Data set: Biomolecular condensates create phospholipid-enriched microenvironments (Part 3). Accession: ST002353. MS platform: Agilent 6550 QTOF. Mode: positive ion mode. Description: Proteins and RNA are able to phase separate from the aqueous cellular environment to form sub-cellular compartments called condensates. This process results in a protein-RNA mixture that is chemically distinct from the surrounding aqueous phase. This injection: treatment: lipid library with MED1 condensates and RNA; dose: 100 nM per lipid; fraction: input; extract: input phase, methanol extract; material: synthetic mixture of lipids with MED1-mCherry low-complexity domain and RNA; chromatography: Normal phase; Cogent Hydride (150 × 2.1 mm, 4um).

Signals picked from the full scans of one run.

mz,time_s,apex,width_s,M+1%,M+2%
323.180,1603,2.5e4,12,-,-
255.153,1603,2.3e4,12,-,-
213.179,1603,2.2e4,12,-,-
199.164,1603,1.9e4,12,-,-
193.116,1603,1.9e4,12,-,-
214.085,1603,1.8e4,12,-,-
310.119,1603,1.8e4,12,-,-
211.092,1603,1.7e4,12,-,-
171.096,1603,1.7e4,12,-,-
167.101,1603,1.4e4,12,-,-
256.185,1603,1.3e4,12,-,-
181.153,1603,1.2e4,12,-,-
179.137,1603,1.1e4,12,-,-
281.243,1603,1.1e4,12,-,-
261.179,1603,1.0e4,12,-,-
177.050,1603,1.0e4,12,-,-
211.205,1604,1.0e4,23,-,-
137.097,1604,9.8e3,12,-,-
181.086,1604,9.2e3,32,-,-
187.073,1605,1.8e4,47,-,-
227.130,1605,1.5e4,25,-,-
310.126,1607,1.8e4,45,-,-
275.237,1607,1.4e4,47,-,-
292.199,1607,1.4e4,47,-,-
323.136,1608,3.4e4,47,-,-
213.149,1608,2.4e4,47,-,-
171.139,1608,2.0e4,47,-,-
358.224,1608,1.5e4,47,-,-
247.095,1608,1.3e4,47,-,-
278.264,1608,9.7e3,15,-,-
170.090,1608,9.6e3,15,-,-
267.124,1609,4.3e4,47,-,-
189.089,1611,2.4e4,47,-,-
219.104,1611,1.9e4,19,-,-
275.166,1611,1.2e4,47,-,-
249.222,1612,3.8e4,47,-,-
123.081,1612,1.3e4,47,-,-
159.103,1612,8.6e3,9,-,-
174.077,1613,3.7e4,47,-,-
281.175,1613,1.3e4,47,-,-
177.128,1613,1.2e4,47,-,-
267.232,1613,1.1e4,47,-,-
155.107,1615,1.8e4,47,-,-
240.167,1615,1.3e4,47,-,-
291.230,1615,1.3e4,15,-,-
173.089,1615,1.3e4,47,-,-
163.112,1615,1.2e4,47,-,-
181.160,1615,1.2e4,47,-,-
253.247,1615,1.0e4,47,-,-
215.164,1615,9.4e3,8,-,-
279.193,1617,4.6e4,47,-,-
285.171,1617,2.9e4,47,-,-
289.249,1617,1.7e4,44,-,-
247.206,1617,1.4e4,47,-,-
261.222,1617,1.4e4,47,-,-
109.065,1617,1.2e4,47,-,-
177.057,1617,1.0e4,12,-,-
303.270,1617,9.7e3,14,-,-
255.194,1617,8.6e3,8,-,-
295.104,1618,4.3e4,47,-,-
239.128,1618,2.7e4,32,-,-
195.175,1618,1.4e4,47,-,-
122.097,1618,1.1e4,15,-,-
143.081,1618,1.0e4,46,-,-
278.265,1618,8.7e3,6,-,-
197.120,1619,1.0e4,4,-,-
195.103,1620,3.3e4,47,-,-
95.086,1620,2.0e4,47,-,-
137.097,1620,9.4e3,8,-,-
191.143,1620,9.3e3,9,-,-
193.123,1626,1.7e4,87,-,-
275.257,1626,1.2e4,58,-,-
386.255,1626,1.0e4,10,-,-
143.107,1626,9.8e3,10,-,-
214.091,1627,1.8e4,87,-,-
314.097,1627,1.4e4,87,-,-
352.234,1627,1.3e4,44,-,-
384.260,1627,1.2e4,44,-,-
181.160,1627,1.1e4,6,-,-
247.131,1629,2.1e4,87,-,-
258.177,1629,1.4e4,87,-,-
261.186,1629,1.0e4,23,-,-
233.116,1629,1.0e4,11,-,-
197.119,1629,9.5e3,10,-,-
285.171,1630,2.8e4,87,-,-
347.184,1630,2.6e4,87,-,-
210.194,1630,2.2e4,87,-,-
344.116,1630,2.2e4,87,-,-
201.113,1630,1.4e4,87,-,-
265.215,1630,1.3e4,87,-,-
340.215,1630,1.3e4,87,-,-
190.108,1630,1.0e4,30,-,-
122.097,1630,1.0e4,10,-,-
121.064,1630,1.0e4,15,-,-
121.051,1630,8.5e3,11,-,-
279.193,1631,4.1e4,87,-,-
291.267,1631,2.4e4,87,-,-
213.186,1631,2.0e4,87,-,-
211.099,1631,1.9e4,87,-,-
289.249,1631,1.6e4,87,-,-
195.175,1631,1.4e4,87,-,-
261.222,1631,1.3e4,87,-,-
179.107,1631,1.3e4,87,-,-
209.154,1633,5.2e4,87,-,-
165.056,1633,4.9e4,87,-,-
283.203,1633,3.4e4,87,-,-
328.213,1633,2.9e4,87,-,-
323.186,1633,2.5e4,87,-,-
342.227,1633,2.5e4,87,-,-
331.102,1633,2.4e4,87,-,-
356.244,1633,2.4e4,87,-,-
239.128,1633,2.4e4,17,-,-
333.168,1633,2.3e4,87,-,-
247.227,1633,1.5e4,87,-,-
251.129,1633,1.2e4,47,-,-
111.081,1633,1.2e4,32,-,-
249.147,1633,1.1e4,10,-,-
211.205,1633,1.0e4,15,-,-
353.236,1633,9.7e3,11,-,-
268.163,1633,8.5e3,8,-,-
255.117,1634,5.0e4,14,-,-
165.085,1634,5.0e4,14,-,-
163.033,1634,3.3e4,14,-,-
328.206,1634,3.0e4,14,-,-
227.153,1634,2.8e4,14,-,-
285.164,1634,2.7e4,14,-,-
210.187,1634,2.3e4,14,-,-
109.095,1634,1.5e4,14,-,-
273.214,1634,1.4e4,14,-,-
181.116,1634,1.4e4,14,-,-
254.141,1634,1.2e4,14,-,-
173.082,1634,1.2e4,14,-,-
267.224,1634,1.0e4,14,-,-
227.202,1635,2.6e4,87,-,-
201.089,1635,1.4e4,87,-,-
215.129,1636,4.1e4,87,-,-
249.222,1636,3.6e4,87,-,-
370.259,1636,3.4e4,87,-,-
191.107,1636,2.3e4,87,-,-
282.245,1636,1.5e4,87,-,-
179.144,1636,1.2e4,15,-,-
264.244,1636,1.1e4,66,-,-
165.049,1637,4.9e4,14,-,-
115.033,1637,4.6e4,14,-,-
263.230,1637,4.5e4,14,-,-
160.055,1637,4.3e4,14,-,-
149.054,1637,4.3e4,14,-,-
141.085,1637,3.6e4,14,-,-
370.252,1637,3.5e4,14,-,-
195.096,1637,3.5e4,14,-,-
265.247,1637,3.3e4,14,-,-
107.043,1637,3.2e4,14,-,-
338.227,1637,2.6e4,14,-,-
189.082,1637,2.6e4,14,-,-
356.238,1637,2.5e4,14,-,-
323.179,1637,2.5e4,14,-,-
241.210,1637,2.4e4,14,-,-
163.069,1637,2.4e4,14,-,-
299.156,1637,2.3e4,14,-,-
203.134,1637,2.3e4,14,-,-
213.142,1637,2.3e4,14,-,-
205.153,1637,2.2e4,14,-,-
255.152,1637,2.1e4,14,-,-
191.100,1637,2.1e4,14,-,-
247.124,1637,2.1e4,14,-,-
344.109,1637,2.1e4,14,-,-
267.188,1637,2.0e4,14,-,-
127.070,1637,1.9e4,14,-,-
153.085,1637,1.8e4,14,-,-
199.163,1637,1.8e4,14,-,-
171.096,1637,1.7e4,14,-,-
195.132,1637,1.6e4,14,-,-
213.106,1637,1.6e4,14,-,-
279.262,1637,1.4e4,14,-,-
287.230,1637,1.4e4,14,-,-
227.122,1637,1.4e4,14,-,-
253.171,1637,1.4e4,14,-,-
340.209,1637,1.2e4,14,-,-
384.254,1637,1.2e4,14,-,-
266.177,1637,1.1e4,14,-,-
133.044,1637,1.0e4,12,-,-
233.148,1637,1.0e4,12,-,-
339.219,1637,9.8e3,14,-,-
191.137,1637,9.5e3,9,-,-
351.222,1638,5.3e4,14,25,-
269.133,1638,5.2e4,14,-,-
209.147,1638,5.2e4,14,-,-
267.152,1638,4.4e4,14,-,-
174.070,1638,4.0e4,14,-,-
267.118,1638,4.0e4,14,-,-
269.168,1638,3.8e4,14,31,-
249.215,1638,3.7e4,14,-,-
177.082,1638,3.6e4,14,-,-
335.227,1638,3.5e4,14,-,-
224.122,1638,3.2e4,14,-,-
347.177,1638,2.3e4,14,-,-
306.124,1638,2.3e4,14,-,-
291.260,1638,2.2e4,14,-,-
183.096,1638,2.2e4,14,-,-
214.084,1638,1.8e4,14,-,-
211.092,1638,1.7e4,14,-,-
236.091,1638,1.7e4,14,-,-
123.038,1638,1.7e4,14,-,-
358.217,1638,1.5e4,14,-,-
123.075,1638,1.3e4,14,-,-
253.209,1638,1.3e4,14,-,-
179.100,1638,1.3e4,14,-,-
177.121,1638,1.3e4,14,-,-
179.137,1638,1.2e4,14,-,-
265.208,1638,1.2e4,14,-,-
198.151,1638,1.2e4,14,-,-
275.158,1638,1.1e4,14,-,-
281.204,1638,1.0e4,14,-,-
247.162,1638,9.8e3,14,-,-
177.050,1638,9.7e3,12,-,-
162.100,1639,3.3e4,87,-,-
181.051,1639,2.5e4,87,-,-
197.082,1639,2.2e4,87,-,-
210.122,1639,1.8e4,87,-,-
123.045,1639,1.8e4,87,-,-
270.144,1639,9.5e3,15,-,-
253.246,1639,9.4e3,29,-,-
331.055,1640,2.2e4,87,-,-
133.051,1640,9.9e3,20,-,-
137.097,1640,9.6e3,7,-,-
247.170,1640,8.7e3,9,-,-
322.232,1641,2.5e4,14,-,-
342.221,1641,2.3e4,12,-,-
341.192,1641,2.2e4,14,-,-
46.060,1641,2.0e4,14,-,-
171.132,1641,1.9e4,14,-,-
207.168,1641,1.8e4,14,-,-
259.192,1641,1.7e4,12,-,-
210.115,1641,1.6e4,14,-,-
245.183,1641,1.5e4,14,-,-
249.140,1641,1.1e4,8,-,-
165.092,1642,5.2e4,87,-,-
149.060,1642,4.4e4,87,-,-
267.125,1642,4.2e4,87,-,-
223.126,1642,1.6e4,65,-,-
269.208,1642,1.0e4,12,-,-
313.147,1642,9.1e3,9,-,-
323.129,1643,3.4e4,14,-,-
333.162,1643,2.2e4,14,-,-
132.060,1643,1.9e4,14,-,-
303.194,1643,1.9e4,14,-,-
258.171,1643,1.4e4,14,-,-
279.223,1643,1.0e4,14,-,-
313.141,1643,9.7e3,7,-,-
215.122,1644,4.3e4,14,-,-
249.179,1644,3.9e4,14,-,-
205.080,1644,2.4e4,14,-,-
255.226,1644,2.2e4,14,-,-
187.066,1644,2.1e4,14,-,-
95.080,1644,1.9e4,14,-,-
289.242,1644,1.7e4,14,-,-
193.116,1644,1.5e4,14,-,-
239.192,1644,1.4e4,14,-,-
195.168,1644,1.2e4,14,-,-
167.101,1644,1.2e4,14,-,-
201.106,1644,1.2e4,14,-,-
371.254,1644,1.1e4,14,-,-
229.082,1644,1.1e4,12,-,-
115.040,1645,4.9e4,87,-,-
346.011,1645,4.0e4,87,-,-
195.103,1645,3.5e4,87,-,-
163.040,1645,3.5e4,87,-,-
219.174,1645,3.3e4,87,-,-
265.254,1645,3.3e4,87,-,-
187.097,1645,2.4e4,87,-,-
267.195,1645,2.1e4,87,-,-
46.065,1645,2.1e4,87,-,-
171.102,1645,1.9e4,87,-,-
270.207,1645,1.7e4,87,-,-
280.164,1645,1.5e4,87,-,-
247.206,1645,1.5e4,87,-,-
242.176,1645,1.4e4,87,-,-
256.192,1645,1.3e4,87,-,-
217.122,1645,1.2e4,87,-,-
249.147,1645,1.2e4,53,-,-
268.229,1645,1.2e4,66,-,-
279.230,1645,1.1e4,83,-,-
229.180,1645,1.1e4,50,-,-
233.155,1645,1.0e4,24,-,-
386.255,1645,9.3e3,17,-,-
215.164,1645,9.1e3,12,-,-
141.092,1647,3.9e4,87,-,-
255.159,1647,2.3e4,87,-,-
253.178,1647,1.4e4,87,-,-
228.233,1647,1.2e4,31,-,-
229.089,1647,1.1e4,86,-,-
177.057,1647,1.0e4,17,-,-
255.124,1648,5.1e4,87,-,-
282.280,1648,2.4e4,87,-,-
163.112,1648,1.2e4,87,-,-
281.211,1648,1.0e4,24,-,-
159.103,1648,9.1e3,8,-,-
107.050,1649,3.2e4,87,-,-
204.115,1649,3.2e4,87,-,-
313.194,1649,2.8e4,87,-,-
241.217,1649,2.3e4,87,-,-
303.201,1649,2.0e4,87,-,-
171.139,1649,1.9e4,87,-,-
179.072,1649,1.7e4,87,-,-
287.237,1649,1.5e4,87,-,-
358.224,1649,1.4e4,87,-,-
292.199,1651,1.3e4,87,-,-
275.237,1651,1.2e4,58,-,-
233.116,1651,1.1e4,27,-,-
143.107,1651,9.8e3,15,-,-
165.085,1652,4.7e4,15,-,-
279.186,1652,3.9e4,15,-,-
267.117,1652,3.9e4,15,-,-
369.233,1652,3.5e4,15,-,-
203.134,1652,2.3e4,15,-,-
356.238,1652,2.3e4,15,-,-
282.273,1652,2.2e4,15,-,-
299.156,1652,2.1e4,15,-,-
241.210,1652,2.1e4,15,-,-
333.161,1652,2.1e4,15,-,-
205.153,1652,2.0e4,15,-,-
269.241,1652,1.9e4,15,-,-
46.060,1652,1.8e4,15,-,-
219.097,1652,1.8e4,15,-,-
175.105,1652,1.6e4,15,-,-
247.087,1652,1.4e4,15,-,-
358.218,1652,1.3e4,9,-,-
211.126,1652,1.3e4,15,-,-
179.100,1652,1.2e4,15,-,-
253.210,1652,1.2e4,9,-,-
268.221,1652,1.1e4,15,-,-
181.153,1652,1.1e4,15,-,-
177.121,1652,1.1e4,15,-,-
122.097,1653,9.7e3,13,-,-
255.117,1655,5.1e4,15,-,-
165.049,1655,4.8e4,15,-,-
174.070,1655,4.3e4,15,-,-
267.152,1655,4.2e4,15,-,-
149.054,1655,4.0e4,15,-,-
177.082,1655,3.9e4,15,-,-
249.179,1655,3.8e4,15,-,-
316.077,1655,3.4e4,15,-,-
141.085,1655,3.4e4,15,-,-
155.064,1655,3.3e4,15,-,-
370.252,1655,3.2e4,15,-,-
224.122,1655,3.0e4,15,-,-
328.206,1655,3.0e4,15,-,-
189.082,1655,2.8e4,15,-,-
338.227,1655,2.5e4,15,-,-
323.179,1655,2.5e4,15,-,-
291.260,1655,2.4e4,15,-,-
213.142,1655,2.3e4,15,-,-
191.100,1655,2.2e4,15,-,-
183.095,1655,2.1e4,15,-,-
197.075,1655,1.9e4,15,-,-
420.327,1655,1.9e4,15,-,-
236.091,1655,1.8e4,15,-,-
123.039,1655,1.7e4,15,-,-
270.200,1655,1.6e4,15,-,-
289.242,1655,1.6e4,15,-,-
247.220,1655,1.5e4,15,-,-
201.081,1655,1.4e4,15,-,-
291.224,1655,1.4e4,9,-,-
273.215,1655,1.4e4,15,-,-
233.184,1655,1.3e4,15,-,-
239.192,1655,1.3e4,15,-,-
181.116,1655,1.3e4,15,-,-
245.183,1655,1.3e4,15,-,-
282.238,1655,1.3e4,15,-,-
198.151,1655,1.3e4,15,-,-
281.168,1655,1.2e4,15,-,-
279.223,1655,1.2e4,15,-,-
232.148,1655,1.2e4,15,-,-
449.289,1655,1.2e4,99,-,-
270.169,1655,1.2e4,15,-,-
283.257,1655,1.2e4,13,-,-
223.091,1655,9.6e3,15,-,-
281.204,1655,9.6e3,15,-,-
177.051,1655,9.2e3,9,-,-
183.102,1656,2.2e4,87,-,-
420.333,1656,2.1e4,87,-,-
261.242,1656,1.7e4,87,-,-
279.269,1656,1.5e4,87,-,-
313.147,1656,1.1e4,21,-,-
327.208,1657,3.2e4,87,-,-
238.137,1658,5.3e4,15,-,-
263.230,1658,4.2e4,15,-,-
215.122,1658,3.9e4,15,-,-
238.219,1658,3.9e4,15,-,-
249.215,1658,3.6e4,15,-,-
204.108,1658,3.2e4,15,-,-
162.094,1658,3.2e4,15,-,-
323.129,1658,3.2e4,15,-,-
195.096,1658,3.1e4,15,-,-
227.153,1658,2.7e4,15,-,-
138.086,1658,2.6e4,15,-,-
220.136,1658,2.4e4,15,-,-
210.187,1658,2.3e4,15,-,-
306.124,1658,2.3e4,15,-,-
239.121,1658,2.3e4,13,-,-
